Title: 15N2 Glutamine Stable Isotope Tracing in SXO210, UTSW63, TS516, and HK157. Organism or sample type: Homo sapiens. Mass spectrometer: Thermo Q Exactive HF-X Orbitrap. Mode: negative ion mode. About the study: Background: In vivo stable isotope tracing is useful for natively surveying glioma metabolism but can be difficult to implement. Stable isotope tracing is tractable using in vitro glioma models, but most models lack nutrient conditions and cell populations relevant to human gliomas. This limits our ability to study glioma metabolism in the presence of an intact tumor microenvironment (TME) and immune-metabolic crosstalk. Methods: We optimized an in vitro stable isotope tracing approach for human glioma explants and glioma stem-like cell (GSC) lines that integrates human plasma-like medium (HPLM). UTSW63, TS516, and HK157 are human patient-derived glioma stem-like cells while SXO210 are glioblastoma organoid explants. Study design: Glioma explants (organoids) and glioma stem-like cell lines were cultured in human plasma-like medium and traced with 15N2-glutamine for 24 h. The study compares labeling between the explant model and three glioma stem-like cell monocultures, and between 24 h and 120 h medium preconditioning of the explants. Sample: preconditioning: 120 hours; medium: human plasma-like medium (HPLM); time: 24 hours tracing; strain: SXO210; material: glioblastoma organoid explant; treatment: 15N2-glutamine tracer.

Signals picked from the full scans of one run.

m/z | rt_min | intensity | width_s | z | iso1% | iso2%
132.057 | 11.51 | 1.0e5 | 11 | - | - | -
134.036 | 11.51 | 8.8e4 | 6 | - | - | -
120.057 | 11.51 | 7.3e4 | 8 | - | - | -
79.957 | 11.51 | 5.4e4 | 15 | - | - | -
165.984 | 11.51 | 5.3e4 | 9 | - | - | -
165.016 | 11.57 | 6.6e5 | 8 | - | - | -
165.015 | 11.57 | 6.4e5 | 13 | - | - | -
93.035 | 11.57 | 4.3e5 | 9 | - | - | -
208.935 | 11.57 | 3.2e5 | 15 | - | - | -
165.033 | 11.57 | 2.1e5 | 6 | - | - | -
77.040 | 11.57 | 1.9e5 | 19 | - | - | -
210.932 | 11.57 | 1.4e5 | 7 | - | - | -
154.062 | 11.57 | 1.1e5 | 12 | - | - | -
99.009 | 11.57 | 1.0e5 | 6 | - | - | -
154.960 | 11.57 | 9.3e4 | 9 | - | - | -
123.036 | 11.57 | 6.6e4 | 18 | - | - | -
99.926 | 11.57 | 5.1e4 | 9 | - | - | -
155.038 | 11.57 | 4.9e4 | 7 | - | - | -
180.088 | 11.57 | 4.9e4 | 21 | - | - | -
96.960 | 11.59 | 7.0e5 | 5 | - | - | -
146.046 | 11.59 | 6.9e5 | 5 | - | - | -
124.007 | 11.59 | 6.7e5 | 5 | - | - | -
232.925 | 11.59 | 5.5e5 | 6 | - | - | -
179.056 | 11.59 | 3.7e5 | 6 | - | - | -
239.077 | 11.59 | 3.4e5 | 5 | - | - | -
147.056 | 11.59 | 2.0e5 | 5 | - | - | -
98.967 | 11.59 | 1.9e5 | 7 | - | - | -
310.902 | 11.59 | 1.9e5 | 5 | - | - | -
259.023 | 11.59 | 1.8e5 | 5 | - | - | -
116.973 | 11.59 | 1.8e5 | 6 | - | - | -
133.014 | 11.59 | 1.7e5 | 6 | - | - | -
286.912 | 11.59 | 7.9e4 | 11 | - | - | -
353.028 | 11.59 | 7.5e4 | 12 | - | - | -
233.925 | 11.59 | 6.6e4 | 7 | - | - | -
347.004 | 11.61 | 4.7e5 | 4 | - | - | -
292.892 | 11.61 | 2.6e5 | 5 | - | - | -
348.001 | 11.61 | 2.5e5 | 7 | - | - | -
196.065 | 11.61 | 8.7e4 | 8 | - | - | -
234.922 | 11.61 | 5.3e4 | 19 | - | - | -
136.040 | 11.63 | 5.7e4 | 12 | - | - | -
121.033 | 11.65 | 1.1e5 | 9 | - | - | -
76.970 | 11.65 | 9.4e4 | 9 | - | - | -
164.980 | 11.67 | 7.0e5 | 18 | - | - | -
165.016 | 11.69 | 6.8e5 | 16 | - | - | -
75.009 | 11.71 | 3.9e5 | 6 | - | - | -
73.030 | 11.71 | 2.2e5 | 7 | - | - | -
121.032 | 11.73 | 1.5e5 | 23 | - | - | -
170.943 | 11.75 | 6.4e4 | 9 | - | - | -
101.062 | 11.76 | 6.3e4 | 5 | - | - | -
99.926 | 11.78 | 6.4e4 | 6 | - | - | -
106.041 | 11.80 | 7.0e5 | 5 | - | - | -
91.030 | 11.80 | 9.7e4 | 7 | - | - | -
132.057 | 11.80 | 7.1e4 | 7 | - | - | -
92.012 | 11.80 | 5.0e4 | 14 | - | - | -
136.052 | 11.80 | 4.8e4 | 7 | - | - | -
164.979 | 11.82 | 4.1e5 | 18 | 1 | 13 | -
121.027 | 11.84 | 1.3e5 | 11 | - | - | -
166.019 | 11.84 | 4.7e4 | 8 | - | - | -
165.058 | 11.88 | 4.8e5 | 11 | - | - | -
273.883 | 11.94 | 9.8e5 | 15 | 1 | 12 | 7
165.015 | 11.94 | 9.7e5 | 12 | - | - | -
167.024 | 11.94 | 7.8e5 | 14 | 1 | 14 | -
350.861 | 11.94 | 6.8e5 | 5 | - | - | -
96.960 | 11.94 | 3.0e5 | 12 | - | - | -
124.007 | 11.94 | 2.6e5 | 5 | - | - | -
155.005 | 11.94 | 2.0e5 | 35 | - | - | -
137.941 | 11.94 | 2.0e5 | 9 | - | - | -
225.214 | 11.94 | 1.4e5 | 5 | - | - | -
146.046 | 11.94 | 1.1e5 | 11 | - | - | -
99.926 | 11.94 | 9.9e4 | 20 | - | - | -
99.009 | 11.94 | 9.3e4 | 16 | - | - | -
163.062 | 11.94 | 8.4e4 | 11 | - | - | -
266.943 | 11.94 | 8.0e4 | 12 | - | - | -
143.916 | 11.94 | 7.4e4 | 25 | - | - | -
278.929 | 11.94 | 6.7e4 | 7 | - | - | -
286.912 | 11.94 | 6.4e4 | 9 | - | - | -
197.958 | 11.94 | 6.2e4 | 7 | - | - | -
115.015 | 11.94 | 5.9e4 | 7 | - | - | -
297.153 | 11.94 | 5.7e4 | 9 | - | - | -
292.946 | 11.94 | 4.8e4 | 7 | - | - | -
73.030 | 11.96 | 4.3e5 | 8 | - | - | -
72.009 | 11.96 | 6.9e4 | 16 | - | - | -
352.997 | 11.98 | 1.2e5 | 8 | - | - | -
121.026 | 11.98 | 9.0e4 | 18 | - | - | -
165.058 | 12.00 | 5.3e5 | 6 | - | - | -
165.035 | 12.00 | 8.8e4 | 7 | - | - | -
165.010 | 12.02 | 1.0e5 | 12 | - | - | -
96.970 | 12.06 | 9.6e5 | 7 | - | - | -
164.981 | 12.06 | 6.8e5 | 6 | - | - | -
196.903 | 12.06 | 2.7e5 | 15 | - | - | -
120.038 | 12.08 | 3.9e5 | 14 | - | - | -
74.025 | 12.08 | 3.2e5 | 29 | - | - | -
119.033 | 12.08 | 6.9e4 | 8 | - | - | -
165.058 | 12.10 | 8.1e5 | 5 | 1 | 8 | -
165.036 | 12.10 | 1.4e5 | 15 | - | - | -
119.010 | 12.10 | 1.3e5 | 5 | - | - | -
119.059 | 12.10 | 1.1e5 | 14 | - | - | -
143.035 | 12.10 | 5.9e4 | 18 | - | - | -
99.009 | 12.12 | 9.5e4 | 8 | - | - | -
131.071 | 12.12 | 7.5e4 | 21 | - | - | -
